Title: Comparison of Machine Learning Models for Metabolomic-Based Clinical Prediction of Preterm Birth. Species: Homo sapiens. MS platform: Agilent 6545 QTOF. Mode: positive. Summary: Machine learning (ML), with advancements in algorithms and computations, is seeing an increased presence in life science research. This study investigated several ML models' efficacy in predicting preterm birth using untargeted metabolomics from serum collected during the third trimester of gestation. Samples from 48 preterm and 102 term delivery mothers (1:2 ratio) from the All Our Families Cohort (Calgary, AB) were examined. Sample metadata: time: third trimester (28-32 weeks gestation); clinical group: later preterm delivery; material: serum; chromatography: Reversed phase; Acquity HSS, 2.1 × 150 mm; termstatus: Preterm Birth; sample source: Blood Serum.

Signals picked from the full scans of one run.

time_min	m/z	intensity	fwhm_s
4.34	400.219	1.8e3	14
4.34	275.143	1.5e3	11
4.34	744.320	7.4e2	3
4.35	733.329	3.2e3	3
4.35	214.105	1.8e3	3
4.35	174.068	1.2e3	3
4.35	386.203	1.2e3	4
4.35	420.257	1.0e3	12
4.35	501.871	9.3e2	3
4.35	489.222	6.9e2	4
4.35	862.495	2.8e3	12
4.35	179.067	1.3e3	5
4.35	779.433	9.6e2	24
4.36	781.444	3.4e3	17
4.36	154.086	2.9e3	3
4.36	583.310	7.9e2	9
4.36	247.141	7.3e2	3
4.36	817.462	6.9e2	17
4.36	136.075	6.7e2	7
4.37	419.756	1.8e3	13
4.37	114.091	1.6e3	4
4.37	99.080	6.0e2	3
4.37	825.469	7.2e2	20
4.38	253.104	2.0e3	10
4.38	816.460	1.4e3	15
4.38	166.123	1.3e3	3
4.38	120.055	8.2e2	3
4.38	721.388	7.9e2	7
4.38	877.487	7.8e2	18
4.38	624.335	6.2e2	11
4.39	213.110	3.7e3	5
4.39	303.140	3.4e3	7
4.39	243.119	9.6e2	6
4.39	217.097	8.7e2	3
4.39	863.500	6.6e2	14
4.39	620.339	1.1e3	15
4.39	451.213	9.7e2	3
4.39	506.778	6.7e2	11
4.40	235.070	9.7e2	3
4.41	239.088	2.3e3	17
4.41	377.176	1.2e3	4
4.41	161.057	9.1e2	3
4.41	486.782	7.5e2	11
4.41	150.091	6.1e2	4
4.41	284.146	1.9e3	3
4.41	521.255	1.6e3	3
4.42	183.101	7.0e2	7
4.42	486.280	1.2e3	11
4.42	380.253	8.1e2	4
4.42	497.773	8.0e2	12
4.42	230.084	6.2e2	3
4.42	172.133	6.1e2	4
4.43	223.093	3.0e3	7
4.43	663.381	1.3e3	9
4.43	252.066	1.1e3	3
4.43	427.753	9.2e2	11
4.44	746.418	1.4e3	9
4.45	263.114	2.9e3	3
4.45	255.120	1.4e3	7
4.45	771.362	1.1e3	3
4.45	171.100	9.7e2	5
4.45	892.512	2.4e3	14
4.45	394.167	2.3e3	3
4.45	258.131	1.2e3	10
4.45	248.125	9.5e2	3
4.45	666.380	8.9e2	24
4.45	649.368	5.9e2	10
4.46	475.289	2.0e3	14
4.46	506.276	1.1e3	14
4.46	253.153	7.3e2	4
4.46	191.067	3.3e3	3
4.46	973.563	1.9e3	14
4.46	303.167	1.2e3	15
4.46	494.274	7.9e2	12
4.46	343.216	6.0e2	7
4.47	514.305	2.6e3	13
4.47	257.099	2.3e3	5
4.47	476.299	9.3e2	3
4.47	874.502	4.5e3	15
4.47	285.129	9.2e2	8
4.47	331.171	8.4e2	5
4.47	433.279	5.9e2	6
4.48	212.118	1.1e3	3
4.48	460.284	5.9e2	17
4.49	407.223	2.6e3	4
4.49	240.180	2.6e3	3
4.49	267.120	1.4e3	5
4.49	562.312	8.6e2	12
4.49	565.189	8.1e2	3
4.49	546.215	6.2e2	4
4.49	174.127	3.4e3	6
4.49	223.153	1.5e3	3
4.49	483.286	9.2e2	11
4.49	257.980	6.9e2	10
4.50	241.104	2.7e3	5
4.50	848.487	2.5e3	22
4.50	987.558	1.1e3	22
4.50	890.502	7.9e2	28
4.50	185.128	3.2e3	3
4.50	344.193	1.5e3	5
4.50	505.270	7.0e2	15
4.51	254.135	3.2e3	3
4.51	511.287	1.5e3	15
4.51	232.154	8.4e2	3
4.51	927.528	8.3e2	15
4.51	120.080	3.9e3	3
4.51	175.075	1.3e3	3
4.51	561.810	1.2e3	12
4.51	694.379	7.2e2	11
4.52	194.115	1.1e3	3
4.52	749.419	1.1e3	16
4.52	301.151	8.8e2	5
4.52	260.154	2.1e3	10
4.52	857.486	9.5e2	11
4.52	731.407	8.1e2	13
4.52	222.110	6.1e2	4
4.53	552.806	1.5e3	12
4.54	608.340	2.0e3	21
4.54	568.790	7.7e2	4
4.54	530.823	1.5e3	13
4.54	289.159	9.3e2	3
4.55	565.281	1.8e3	3
4.55	986.572	1.6e3	16
4.55	959.555	1.6e3	21
4.55	541.814	1.1e3	12
4.55	560.805	7.8e2	14
4.56	123.044	8.0e2	4
4.56	985.570	2.8e3	15
4.56	170.117	2.2e3	3
4.56	567.329	1.6e3	11
4.56	596.289	1.2e3	4
4.56	142.122	7.5e2	3
4.57	386.203	4.0e3	4
4.57	269.098	2.6e3	3
4.57	617.846	8.1e2	13
4.57	188.128	7.3e2	4
4.57	229.106	2.8e3	4
4.57	248.125	1.9e3	4
4.57	294.691	1.8e3	4
4.57	313.664	1.3e3	4
4.58	129.091	1.1e3	4
4.58	608.841	9.5e2	13
4.58	180.101	7.1e2	4
4.58	597.849	7.0e2	14
4.58	549.807	6.7e2	13
4.58	358.208	1.9e3	4
4.58	617.344	1.4e3	14
4.58	213.073	9.1e2	5
4.58	616.341	8.0e2	20
4.59	586.357	1.4e3	13
4.59	224.128	8.9e2	4
4.59	476.267	8.0e2	11
4.59	123.080	6.4e2	8
4.60	257.135	1.9e3	4
4.60	538.821	8.8e2	11
4.60	520.330	6.0e2	3
4.61	273.130	2.0e3	7
4.61	196.095	9.2e2	5
4.61	695.394	6.3e2	24
4.61	347.166	2.4e3	6
4.61	460.734	2.0e3	4
4.61	481.276	1.1e3	4
4.61	237.161	9.1e2	2
4.61	199.131	8.2e2	3
4.61	369.197	7.6e2	13
4.61	777.448	7.3e2	26
4.61	313.152	6.8e2	4
4.62	402.234	3.5e3	3
4.62	255.120	2.6e3	5
4.62	265.103	7.4e2	8
4.62	209.078	4.0e3	4
4.62	227.089	1.0e3	4
4.63	331.209	1.8e3	3
4.63	117.549	1.6e3	4
4.63	663.874	1.3e3	13
4.63	150.089	1.1e3	4
4.63	128.107	1.0e3	4
4.63	239.070	9.1e2	3
4.63	104.043	7.9e2	3
4.63	249.109	4.7e3	6
4.63	193.083	3.5e3	4
4.63	211.143	1.2e3	4
4.63	527.315	7.3e2	22
4.64	239.088	2.4e3	4
4.64	451.249	1.5e3	4
4.64	144.549	7.5e2	6
4.65	225.073	3.5e3	3
4.65	930.547	3.0e3	12
4.65	221.078	2.7e3	4
4.65	203.044	2.5e3	3
4.65	469.277	1.4e3	6
4.65	673.380	1.1e3	14
4.65	622.355	9.7e2	22
4.65	842.476	6.9e2	18
4.66	191.067	1.1e3	4
4.66	774.449	7.3e2	15
4.66	805.449	6.0e2	16
4.66	642.392	9.6e2	12
4.66	192.101	7.4e2	4
4.66	605.342	6.8e2	13
4.66	587.350	6.7e2	10
4.67	195.099	4.5e3	4
4.67	243.113	1.3e3	4
4.67	931.546	8.6e2	15
4.67	968.554	5.9e2	13
4.67	609.307	1.6e3	3
4.67	652.882	8.1e2	10
4.68	205.044	1.1e3	3
4.68	697.424	9.4e2	13
4.68	400.219	8.4e2	5
4.68	233.114	6.9e2	3
4.68	183.062	3.7e3	3
4.68	641.891	1.1e3	11
4.68	720.411	1.0e3	16
4.68	120.531	6.8e2	3
4.68	724.426	6.7e2	18
4.69	207.098	3.1e3	4
4.69	672.878	1.2e3	14
4.70	350.224	1.9e3	13
4.70	262.088	5.9e2	2
4.70	163.549	3.0e3	4
4.70	261.156	9.3e2	3
4.70	835.491	6.3e2	20
4.70	623.354	6.0e2	23
4.71	283.151	4.7e3	5
4.71	728.413	1.8e3	11
4.71	699.440	1.7e3	13
4.71	257.135	1.7e3	4
4.71	291.080	9.7e2	4
4.71	671.874	9.6e2	15
4.71	734.421	7.6e2	20
4.71	531.801	6.9e2	14
4.71	670.880	6.5e2	16
4.71	680.389	6.2e2	16
4.71	694.891	5.9e2	15
4.71	386.203	4.5e3	3
4.71	719.408	1.8e3	21
4.71	211.057	1.1e3	3
4.71	806.460	8.0e2	13
4.71	250.143	7.9e2	4
4.71	189.057	6.8e2	3
4.71	885.515	6.8e2	13
4.71	844.491	6.4e2	24
4.71	285.064	6.1e2	3
4.72	559.263	1.6e3	2
4.72	143.036	1.4e3	3
4.72	471.736	1.2e3	4
4.72	727.409	1.1e3	10
4.72	750.425	9.4e2	17
4.72	789.950	6.3e2	15
4.72	783.946	1.8e3	9
4.72	625.300	1.6e3	2
4.72	728.914	1.4e3	8
4.72	782.943	1.2e3	9
4.72	791.456	7.6e2	16
4.72	357.117	7.0e2	4
4.72	166.086	6.4e2	4
4.72	716.409	5.9e2	17
4.73	103.054	4.0e3	4
4.73	774.942	1.5e3	10
4.73	268.151	7.8e2	4
4.73	726.414	7.4e2	14
4.73	805.960	6.9e2	11
4.73	91.054	6.7e2	5
4.73	733.423	8.7e2	26
4.73	679.884	7.3e2	11
4.73	539.312	6.2e2	4
4.73	776.451	6.0e2	28
4.74	727.907	8.8e2	7
4.74	904.466	8.3e2	4
4.74	219.098	8.2e2	4
4.74	917.528	7.9e2	14
4.74	784.949	6.5e2	10
4.74	677.398	3.9e3	12
4.74	320.463	1.2e3	3
4.74	301.161	7.2e2	10
4.74	642.871	7.0e2	13
4.75	461.218	2.9e3	3
4.75	480.191	1.1e3	3
4.75	838.978	8.9e2	11
4.75	587.336	7.9e2	11
4.75	216.099	7.9e2	3
4.76	597.765	2.0e3	4
4.76	608.756	2.0e3	3
4.76	830.476	1.6e3	15
4.76	592.345	1.3e3	12
4.76	943.410	9.6e2	3
4.76	253.140	7.7e2	7
4.76	343.135	7.4e2	3
4.76	753.455	7.1e2	14
4.76	414.234	1.5e3	19
4.76	775.945	8.3e2	11
4.76	616.738	7.7e2	4
4.76	810.505	6.9e2	10
4.76	790.457	6.6e2	19
4.77	383.130	2.3e3	4
4.77	411.495	1.1e3	3
4.77	238.143	1.1e3	4
4.77	736.441	2.6e3	18
4.77	363.477	2.2e3	3
4.77	839.481	1.5e3	12
4.77	536.729	1.5e3	3
4.77	495.275	8.2e2	5
4.77	451.216	6.7e2	3
4.77	861.996	6.6e2	13
4.77	752.958	6.2e2	13
4.78	554.249	4.7e3	3
4.78	255.120	2.5e3	4
4.78	573.223	1.6e3	3
4.78	544.712	1.5e3	3
4.78	653.333	1.4e3	3
4.78	643.371	6.8e2	13
4.78	338.161	6.5e2	3
4.78	887.517	6.1e2	24
4.78	917.027	5.9e2	14
4.78	382.485	2.5e3	3
4.78	251.175	1.8e3	3
4.78	895.014	1.5e3	11
4.78	565.240	9.8e2	3
4.78	416.749	8.6e2	11
4.78	790.952	6.8e2	14
4.78	808.488	6.3e2	15
4.78	424.731	5.9e2	13
4.79	273.160	6.8e2	4
4.79	432.245	6.6e2	17
4.79	781.949	6.1e2	13
4.79	126.091	2.5e3	3
4.79	405.758	1.8e3	11
4.79	391.192	1.5e3	6
4.79	830.978	1.2e3	11
4.79	638.381	6.4e2	27
4.79	792.400	6.1e2	5
4.80	685.102	2.1e3	4
4.80	791.798	1.3e3	4
4.80	895.516	1.2e3	12
4.80	791.997	1.1e3	4
4.80	838.478	1.0e3	12
4.80	345.150	9.8e2	4
4.80	792.198	9.0e2	4
4.80	894.512	8.3e2	13
4.80	950.046	7.0e2	13
4.80	749.441	6.2e2	4
4.80	791.596	6.0e2	3
4.80	211.142	5.9e2	3
4.81	666.270	4.0e3	3
4.81	655.279	3.2e3	3
4.81	685.354	1.8e3	4
4.81	449.837	1.6e3	3
4.81	684.852	1.3e3	4
4.81	886.010	1.1e3	10
4.81	674.252	1.0e3	4
4.81	576.350	6.6e2	16
4.81	432.707	2.5e3	3
4.81	451.680	1.2e3	3
4.81	406.260	9.6e2	11
4.81	886.389	8.5e2	3
4.81	120.044	6.6e2	3
4.82	139.075	4.8e3	3
4.82	165.088	3.7e3	3
4.82	306.205	1.7e3	3
4.82	941.544	1.1e3	15
4.82	301.456	8.5e2	3
4.82	837.482	7.3e2	15
4.82	887.013	6.7e2	15
4.82	676.668	2.4e3	4
4.82	949.547	9.1e2	16
4.82	819.416	6.9e2	7
4.83	613.338	3.2e3	3
4.83	251.124	2.3e3	11
4.83	318.164	2.0e3	4
4.83	580.345	1.6e3	8
4.83	215.125	1.2e3	5
4.83	655.535	9.6e2	6
4.83	894.012	8.7e2	15
4.83	698.406	8.7e2	14
4.83	819.164	6.9e2	8
4.84	249.109	2.4e3	4
4.84	655.735	1.2e3	8
4.84	191.067	1.1e3	4
4.84	951.050	1.1e3	11
4.84	527.817	8.6e2	13
4.84	151.075	8.6e2	4
4.84	902.522	6.9e2	18
4.84	655.935	6.8e2	6
4.84	202.143	6.1e2	3
4.84	224.125	2.0e3	3
4.84	123.080	1.5e3	4
4.84	594.344	1.5e3	17
4.84	201.111	1.3e3	4
4.84	95.086	9.8e2	4
4.84	297.179	6.6e2	4
4.84	480.266	6.0e2	14
4.84	893.017	6.0e2	11
4.85	957.573	3.3e3	16
4.85	788.465	2.2e3	16
4.85	538.808	1.4e3	15
4.85	455.261	1.1e3	3
4.85	184.133	8.7e2	3
4.85	753.939	6.8e2	12
4.85	901.523	6.1e2	22
